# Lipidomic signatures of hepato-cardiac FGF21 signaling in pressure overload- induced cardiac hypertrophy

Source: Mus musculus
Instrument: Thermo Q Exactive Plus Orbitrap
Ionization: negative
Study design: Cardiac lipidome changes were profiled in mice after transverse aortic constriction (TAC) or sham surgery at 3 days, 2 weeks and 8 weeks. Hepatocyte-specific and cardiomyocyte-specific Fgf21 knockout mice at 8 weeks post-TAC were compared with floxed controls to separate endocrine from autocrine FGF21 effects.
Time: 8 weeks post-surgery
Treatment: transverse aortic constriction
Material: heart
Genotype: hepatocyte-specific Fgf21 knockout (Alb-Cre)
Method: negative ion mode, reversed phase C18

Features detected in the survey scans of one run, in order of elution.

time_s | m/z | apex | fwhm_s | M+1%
980 | 153.867 | 1.9e5 | 6 | -
980 | 181.856 | 1.8e5 | 13 | -
980 | 209.948 | 1.7e5 | 20 | -
980 | 212.845 | 1.7e5 | 11 | -
980 | 184.858 | 1.7e5 | 10 | -
980 | 218.875 | 1.6e5 | 5 | -
980 | 211.846 | 1.5e5 | 16 | -
980 | 213.846 | 1.4e5 | 7 | -
980 | 201.801 | 1.4e5 | 16 | -
980 | 216.848 | 1.4e5 | 6 | -
980 | 239.868 | 1.3e5 | 6 | -
980 | 222.829 | 1.1e5 | 8 | -
980 | 220.873 | 1.1e5 | 8 | -
980 | 234.820 | 1.1e5 | 6 | -
980 | 172.831 | 1.0e5 | 8 | -
980 | 167.833 | 1.0e5 | 5 | -
980 | 224.827 | 9.2e4 | 12 | -
980 | 194.853 | 8.9e4 | 8 | -
980 | 222.874 | 8.5e4 | 11 | -
980 | 258.901 | 8.4e4 | 78 | -
980 | 155.864 | 8.3e4 | 8 | -
980 | 265.011 | 8.1e4 | 11 | -
980 | 233.870 | 8.1e4 | 13 | -
980 | 224.871 | 8.0e4 | 7 | -
980 | 541.051 | 7.4e4 | 25 | -
980 | 177.908 | 7.3e4 | 16 | -
980 | 555.047 | 7.1e4 | 11 | -
980 | 225.926 | 6.8e4 | 12 | -
980 | 230.988 | 6.7e4 | 8 | -
980 | 247.899 | 6.4e4 | 10 | -
980 | 313.012 | 6.4e4 | 6 | -
980 | 381.020 | 6.1e4 | 49 | -
980 | 581.045 | 5.9e4 | 60 | -
981 | 166.086 | 1.6e5 | 78 | -
981 | 189.861 | 1.2e5 | 6 | -
981 | 225.124 | 8.0e4 | 65 | -
981 | 261.775 | 6.5e4 | 111 | -
982 | 156.065 | 1.3e5 | 109 | -
982 | 203.082 | 5.9e4 | 52 | -
984 | 175.050 | 7.1e4 | 76 | -
984 | 353.005 | 6.6e4 | 48 | -
984 | 593.044 | 6.2e4 | 20 | -
985 | 158.892 | 2.0e5 | 4 | -
986 | 221.129 | 3.0e5 | 41 | -
986 | 279.172 | 2.0e5 | 42 | -
986 | 159.055 | 1.9e5 | 19 | -
986 | 581.527 | 1.6e5 | 9 | 39
986 | 1028.871 | 7.5e4 | 7 | -
986 | 505.012 | 6.3e4 | 15 | -
986 | 229.098 | 6.1e4 | 3 | -
986 | 379.270 | 5.9e4 | 39 | -
987 | 725.643 | 1.9e5 | 8 | 37
987 | 609.558 | 1.9e5 | 7 | 40
987 | 191.082 | 8.7e4 | 60 | -
987 | 701.585 | 7.9e4 | 11 | -
987 | 709.648 | 7.8e4 | 8 | -
987 | 275.141 | 7.2e4 | 14 | -
987 | 249.124 | 6.5e4 | 72 | -
989 | 203.940 | 2.8e5 | 102 | -
990 | 220.877 | 1.5e5 | 90 | -
990 | 235.931 | 6.8e4 | 15 | -
990 | 429.037 | 6.1e4 | 10 | -
990 | 161.888 | 6.1e4 | 58 | -
991 | 156.980 | 7.6e4 | 197 | -
991 | 629.062 | 5.9e4 | 23 | -
992 | 159.978 | 7.3e4 | 46 | -
992 | 232.930 | 7.2e4 | 12 | -
993 | 177.888 | 6.1e4 | 12 | -
993 | 236.930 | 1.7e5 | 110 | -
993 | 307.003 | 7.7e4 | 262 | -
993 | 673.052 | 6.1e4 | 29 | -
994 | 332.856 | 7.2e4 | 14 | -
995 | 158.892 | 2.9e5 | 14 | -
995 | 176.887 | 9.0e4 | 15 | -
995 | 843.594 | 6.8e4 | 14 | -
996 | 257.005 | 7.4e4 | 176 | -
996 | 421.012 | 6.5e4 | 77 | -
996 | 591.048 | 6.4e4 | 86 | -
997 | 413.026 | 7.1e4 | 85 | -
997 | 611.035 | 9.0e4 | 59 | -
998 | 165.066 | 7.2e4 | 95 | -
998 | 217.098 | 6.8e4 | 9 | -
998 | 569.025 | 6.2e4 | 127 | -
998 | 541.051 | 6.5e4 | 11 | -
998 | 635.055 | 6.0e4 | 63 | -
1000 | 176.071 | 1.7e5 | 7 | -
1000 | 203.082 | 6.8e4 | 6 | -
1000 | 205.098 | 6.6e4 | 118 | -
1000 | 413.006 | 6.3e4 | 8 | -
1000 | 367.021 | 6.3e4 | 26 | -
1001 | 609.558 | 1.2e5 | 8 | 43
1001 | 221.093 | 6.6e4 | 107 | -
1002 | 219.113 | 1.9e5 | 163 | -
1002 | 746.615 | 1.7e5 | 14 | -
1002 | 253.119 | 1.6e5 | 14 | -
1002 | 284.997 | 6.1e4 | 22 | -
1002 | 289.012 | 8.6e4 | 81 | -
1002 | 301.012 | 7.2e4 | 20 | -
1002 | 401.043 | 6.1e4 | 33 | -
1003 | 726.646 | 6.1e4 | 16 | -
1005 | 206.942 | 2.8e5 | 110 | -
1005 | 563.016 | 6.9e4 | 7 | -
1005 | 230.988 | 6.0e4 | 8 | -
1005 | 254.006 | 5.9e4 | 29 | -
1005 | 158.885 | 2.3e5 | 122 | -
1005 | 543.047 | 9.6e4 | 57 | -
1005 | 599.035 | 7.3e4 | 52 | -
1007 | 332.856 | 7.2e4 | 69 | -
1007 | 385.012 | 6.7e4 | 18 | -
1008 | 593.044 | 7.4e4 | 116 | -
1008 | 162.887 | 6.5e4 | 56 | -
1008 | 353.005 | 6.4e4 | 115 | -
1008 | 395.016 | 6.2e4 | 10 | -
1010 | 212.997 | 7.8e4 | 14 | -
1011 | 158.892 | 2.8e5 | 32 | -
1011 | 245.004 | 6.6e4 | 25 | -
1011 | 537.018 | 6.4e4 | 169 | -
1011 | 263.773 | 6.4e4 | 64 | -
1012 | 160.885 | 1.5e5 | 66 | -
1012 | 180.988 | 9.8e4 | 150 | -
1012 | 218.877 | 9.3e4 | 4 | -
1012 | 633.038 | 6.0e4 | 42 | -
1016 | 503.016 | 7.1e4 | 10 | -
1016 | 453.019 | 6.8e4 | 150 | -
1016 | 335.014 | 6.2e4 | 6 | -
1017 | 483.046 | 7.8e4 | 98 | -
1017 | 230.988 | 6.6e4 | 10 | -
1017 | 385.032 | 6.5e4 | 31 | -
1017 | 193.815 | 6.3e4 | 75 | -
1017 | 361.010 | 6.2e4 | 5 | -
1017 | 445.012 | 6.0e4 | 14 | -
1018 | 308.998 | 7.4e4 | 240 | -
1018 | 274.996 | 6.0e4 | 121 | -
1018 | 609.559 | 6.4e4 | 15 | -
1018 | 347.014 | 5.9e4 | 17 | -
1019 | 455.014 | 8.5e4 | 243 | -
1019 | 399.011 | 6.0e4 | 52 | -
1019 | 276.992 | 5.9e4 | 30 | -
1019 | 195.007 | 5.9e4 | 32 | -
1021 | 238.932 | 7.3e4 | 133 | -
1021 | 164.888 | 9.1e4 | 70 | -
1021 | 212.997 | 7.9e4 | 8 | -
1021 | 505.012 | 7.1e4 | 15 | -
1021 | 844.597 | 5.9e4 | 67 | -
1022 | 218.877 | 1.0e5 | 7 | -
1023 | 206.972 | 8.6e4 | 202 | -
1023 | 209.004 | 8.1e4 | 120 | -
1023 | 641.045 | 6.2e4 | 148 | -
1023 | 513.019 | 6.5e4 | 99 | -
1026 | 267.007 | 7.2e4 | 100 | -
1026 | 669.040 | 6.2e4 | 11 | -
1026 | 541.031 | 6.0e4 | 43 | -
1027 | 218.877 | 8.9e4 | 6 | -
1027 | 230.987 | 5.9e4 | 15 | -
1030 | 435.028 | 6.5e4 | 120 | -
1031 | 230.988 | 6.7e4 | 14 | -
1031 | 166.050 | 6.2e4 | 11 | -
1033 | 258.901 | 7.8e4 | 74 | -
1033 | 221.024 | 7.0e4 | 114 | -
1034 | 158.892 | 2.4e5 | 3 | -
1034 | 218.877 | 8.4e4 | 5 | -
1035 | 245.004 | 6.1e4 | 19 | -
1036 | 525.020 | 6.3e4 | 35 | -
1037 | 239.014 | 6.0e4 | 52 | -
1038 | 557.026 | 6.2e4 | 129 | -
1038 | 155.864 | 6.1e4 | 115 | -
1038 | 212.997 | 8.5e4 | 28 | -
1041 | 218.877 | 9.6e4 | 10 | -
1042 | 158.892 | 2.7e5 | 27 | -
1042 | 284.997 | 6.5e4 | 29 | -
1043 | 589.032 | 6.1e4 | 23 | -
1043 | 230.103 | 5.9e4 | 21 | -
1044 | 235.931 | 6.3e4 | 64 | -
1046 | 230.988 | 6.3e4 | 10 | -
1047 | 467.034 | 6.5e4 | 34 | -
1048 | 367.021 | 6.0e4 | 18 | -
1049 | 218.877 | 7.9e4 | 7 | -
1053 | 403.022 | 7.6e4 | 370 | -
1054 | 218.877 | 7.4e4 | 8 | -
1055 | 525.019 | 5.9e4 | 28 | -
1057 | 581.044 | 6.8e4 | 18 | -
1059 | 218.877 | 9.3e4 | 6 | -
1061 | 601.031 | 6.5e4 | 171 | -
1062 | 192.989 | 1.1e5 | 159 | -
1062 | 429.037 | 7.1e4 | 92 | -
1064 | 158.892 | 2.2e5 | 4 | -
1064 | 230.988 | 6.1e4 | 9 | -
1064 | 218.877 | 9.3e4 | 3 | -
1064 | 317.007 | 5.9e4 | 27 | -
1066 | 176.858 | 3.0e5 | 66 | -
1066 | 323.014 | 1.1e5 | 100 | -
1066 | 583.040 | 8.8e4 | 115 | -
1066 | 245.004 | 6.3e4 | 29 | -
1066 | 313.176 | 6.0e4 | 29 | -
1066 | 653.045 | 5.9e4 | 64 | -
1068 | 218.877 | 7.1e4 | 4 | -
1069 | 158.892 | 2.0e5 | 4 | -
1069 | 264.991 | 5.9e4 | 90 | -
1070 | 199.850 | 1.2e5 | 10 | -
1071 | 212.997 | 8.4e4 | 21 | -
